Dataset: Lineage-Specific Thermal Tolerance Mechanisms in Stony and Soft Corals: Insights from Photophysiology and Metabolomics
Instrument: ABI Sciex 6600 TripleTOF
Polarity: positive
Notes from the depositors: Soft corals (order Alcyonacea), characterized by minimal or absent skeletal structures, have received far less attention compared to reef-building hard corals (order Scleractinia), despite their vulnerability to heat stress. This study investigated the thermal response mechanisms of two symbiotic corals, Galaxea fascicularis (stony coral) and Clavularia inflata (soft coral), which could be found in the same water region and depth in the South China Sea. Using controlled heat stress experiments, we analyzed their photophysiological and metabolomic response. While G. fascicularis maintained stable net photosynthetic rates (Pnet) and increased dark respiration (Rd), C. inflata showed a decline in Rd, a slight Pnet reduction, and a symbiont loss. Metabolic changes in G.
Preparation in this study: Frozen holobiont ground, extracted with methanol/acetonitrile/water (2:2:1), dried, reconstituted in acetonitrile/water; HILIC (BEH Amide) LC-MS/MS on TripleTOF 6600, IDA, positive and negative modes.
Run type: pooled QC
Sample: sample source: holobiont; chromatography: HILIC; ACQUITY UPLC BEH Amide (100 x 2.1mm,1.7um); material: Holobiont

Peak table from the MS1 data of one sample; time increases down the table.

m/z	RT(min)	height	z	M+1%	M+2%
206.019	5.36	1.1e6	-	-	-
679.178	5.36	1.1e6	-	-	-
114.091	5.37	9.7e6	-	-	-
301.139	5.37	1.7e6	-	-	-
218.094	5.37	1.1e6	-	-	-
200.139	5.38	1.2e6	-	-	-
329.171	5.38	1.2e6	-	-	-
132.077	5.39	9.1e6	-	-	-
164.128	5.39	4.9e6	1	13	-
100.072	5.39	1.5e6	-	-	-
96.081	5.39	1.4e6	-	-	-
196.133	5.40	1.2e7	1	9	-
540.219	5.40	3.1e6	-	-	-
72.081	5.40	2.7e6	-	-	-
80.050	5.40	2.4e6	-	-	-
415.171	5.40	1.9e6	-	-	-
423.137	5.40	1.9e6	-	-	-
666.271	5.40	1.6e6	-	-	-
549.220	5.40	1.1e6	-	-	-
118.086	5.41	1.1e7	-	-	-
274.105	5.41	7.4e6	1	9	-
190.107	5.41	5.9e6	-	-	-
254.161	5.41	4.0e6	-	-	-
171.063	5.41	3.4e6	-	-	-
146.069	5.41	2.2e6	-	-	-
250.054	5.41	1.9e6	-	-	-
298.137	5.41	1.7e6	-	-	-
142.050	5.41	1.5e6	-	-	-
101.035	5.41	1.3e6	-	-	-
183.062	5.42	4.0e6	-	-	-
98.060	5.42	3.5e6	-	-	-
226.074	5.42	2.0e6	-	-	-
276.155	5.42	1.8e6	-	-	-
340.123	5.42	1.7e6	-	-	-
237.146	5.42	1.3e6	-	-	-
172.097	5.42	1.1e6	-	-	-
194.118	5.43	9.2e6	1	13	-
219.098	5.43	2.1e6	-	-	-
266.031	5.43	1.9e6	-	-	-
205.044	5.43	1.3e6	-	-	-
